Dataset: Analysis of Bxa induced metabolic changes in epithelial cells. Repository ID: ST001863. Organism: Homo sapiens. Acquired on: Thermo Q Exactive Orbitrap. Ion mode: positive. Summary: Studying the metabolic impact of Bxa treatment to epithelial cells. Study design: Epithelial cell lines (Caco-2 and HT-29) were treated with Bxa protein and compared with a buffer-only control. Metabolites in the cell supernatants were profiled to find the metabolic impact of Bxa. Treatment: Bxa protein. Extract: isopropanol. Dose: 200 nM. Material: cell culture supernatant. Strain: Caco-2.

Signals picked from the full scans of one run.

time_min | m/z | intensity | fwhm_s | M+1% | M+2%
6.02 | 121.966 | 1.4e5 | 2 | - | -
6.02 | 138.066 | 1.2e5 | 4 | 6 | -
6.02 | 199.085 | 8.9e4 | 5 | - | -
6.02 | 260.009 | 8.6e4 | 4 | 10 | 44
6.03 | 339.207 | 7.4e4 | 3 | 20 | -
6.03 | 204.087 | 3.9e4 | 2 | - | -
6.03 | 365.117 | 2.5e4 | 4 | - | -
6.04 | 130.050 | 1.3e5 | 2 | - | -
6.04 | 453.786 | 2.7e4 | 2 | - | -
6.04 | 492.817 | 2.1e4 | 3 | - | -
6.04 | 494.812 | 8.0e4 | 2 | - | -
6.04 | 336.217 | 4.7e4 | 3 | 24 | -
6.04 | 303.884 | 4.1e4 | 2 | - | -
6.04 | 471.796 | 3.0e4 | 2 | - | -
6.05 | 288.281 | 5.5e4 | 4 | - | -
6.05 | 198.083 | 5.2e4 | 1 | - | -
6.05 | 365.095 | 4.9e4 | 7 | - | -
6.05 | 208.170 | 2.8e4 | 4 | - | -
6.05 | 288.119 | 1.9e4 | 4 | - | -
6.05 | 438.047 | 1.9e4 | 15 | - | -
6.05 | 288.300 | 4.0e4 | 5 | - | -
6.06 | 360.136 | 7.8e4 | 3 | - | -
6.06 | 288.280 | 4.9e4 | 2 | - | -
6.06 | 202.180 | 3.1e4 | 6 | - | -
6.06 | 325.102 | 3.1e4 | 2 | - | -
6.06 | 360.171 | 2.1e4 | 7 | - | -
6.06 | 199.100 | 3.8e4 | 3 | - | -
6.06 | 370.201 | 2.1e4 | 2 | - | -
6.07 | 121.966 | 1.4e5 | 6 | - | -
6.07 | 533.156 | 3.3e4 | 9 | - | -
6.07 | 188.152 | 2.3e4 | 4 | - | -
6.07 | 109.028 | 1.1e5 | 3 | - | -
6.07 | 288.302 | 2.2e4 | 6 | - | -
6.07 | 684.256 | 2.0e4 | 6 | 30 | -
6.08 | 494.812 | 1.3e5 | 1 | - | -
6.08 | 396.035 | 1.1e5 | 2 | - | -
6.08 | 275.993 | 9.6e4 | 1 | - | -
6.08 | 738.152 | 7.4e4 | 5 | - | -
6.08 | 445.049 | 7.4e4 | 2 | - | -
6.08 | 739.158 | 7.0e4 | 4 | - | -
6.08 | 576.099 | 3.8e4 | 4 | - | -
6.08 | 471.796 | 3.6e4 | 1 | - | -
6.08 | 453.786 | 3.5e4 | 3 | - | -
6.08 | 414.046 | 3.3e4 | 1 | - | -
6.08 | 558.088 | 3.3e4 | 5 | - | -
6.08 | 433.020 | 3.2e4 | 2 | - | -
6.08 | 365.121 | 3.1e4 | 1 | - | -
6.08 | 492.817 | 2.6e4 | 2 | - | -
6.08 | 229.071 | 2.6e4 | 7 | - | -
6.08 | 154.966 | 2.6e4 | 5 | - | -
6.08 | 303.884 | 2.5e4 | 2 | - | -
6.08 | 447.045 | 2.1e4 | 2 | - | -
6.08 | 442.052 | 2.1e4 | 2 | - | -
6.08 | 392.041 | 1.9e4 | 15 | - | -
6.09 | 277.092 | 1.4e5 | 7 | - | -
6.09 | 347.095 | 1.1e5 | 5 | - | -
6.09 | 204.087 | 1.0e5 | 6 | - | -
6.09 | 221.096 | 1.0e5 | 4 | 9 | -
6.09 | 509.148 | 8.2e4 | 6 | 21 | -
6.09 | 504.193 | 6.5e4 | 5 | 19 | -
6.09 | 160.043 | 4.7e4 | 10 | - | -
6.09 | 181.071 | 4.4e4 | 7 | - | -
6.09 | 115.039 | 2.8e4 | 7 | - | -
6.09 | 168.065 | 2.8e4 | 7 | - | -
6.09 | 487.166 | 2.7e4 | 6 | - | -
6.09 | 174.185 | 2.5e4 | 3 | - | -
6.09 | 81.033 | 2.5e4 | 7 | - | -
6.09 | 173.453 | 1.9e4 | 3 | - | -
6.10 | 522.203 | 1.9e5 | 6 | 18 | -
6.10 | 271.081 | 1.7e5 | 7 | 13 | -
6.10 | 247.081 | 6.2e4 | 7 | - | -
6.10 | 253.071 | 5.1e4 | 7 | 18 | -
6.10 | 426.213 | 4.6e4 | 4 | - | -
6.10 | 90.037 | 3.2e4 | 7 | - | -
6.10 | 186.076 | 2.8e4 | 6 | - | -
6.10 | 90.038 | 2.7e4 | 7 | - | -
6.10 | 99.044 | 1.1e5 | 6 | - | -
6.10 | 241.071 | 4.0e4 | 7 | - | -
6.10 | 211.060 | 2.9e4 | 6 | - | -
6.11 | 109.028 | 1.1e5 | 4 | - | -
6.11 | 689.212 | 3.6e4 | 7 | 30 | -
6.11 | 312.196 | 1.9e4 | 4 | - | -
6.11 | 348.099 | 1.8e4 | 5 | - | -
6.11 | 181.090 | 4.9e4 | 7 | - | -
6.11 | 685.240 | 4.6e4 | 6 | - | -
6.12 | 327.118 | 1.3e5 | 7 | - | -
6.12 | 360.138 | 1.2e5 | 6 | - | -
6.12 | 360.164 | 1.0e5 | 7 | - | -
6.12 | 443.049 | 7.5e4 | 2 | 17 | -
6.12 | 397.043 | 6.7e4 | 3 | - | -
6.12 | 541.142 | 6.1e4 | 3 | 46 | -
6.12 | 542.143 | 4.5e4 | 2 | - | -
6.12 | 294.003 | 3.9e4 | 7 | - | -
6.12 | 712.200 | 3.5e4 | 5 | 87 | -
6.12 | 523.188 | 2.7e4 | 6 | - | -
6.12 | 740.161 | 2.6e4 | 2 | - | -
6.12 | 355.113 | 1.2e5 | 15 | 16 | -
6.12 | 360.140 | 7.9e4 | 3 | - | -
6.12 | 345.128 | 5.1e4 | 6 | - | -
6.12 | 505.177 | 4.3e4 | 6 | - | -
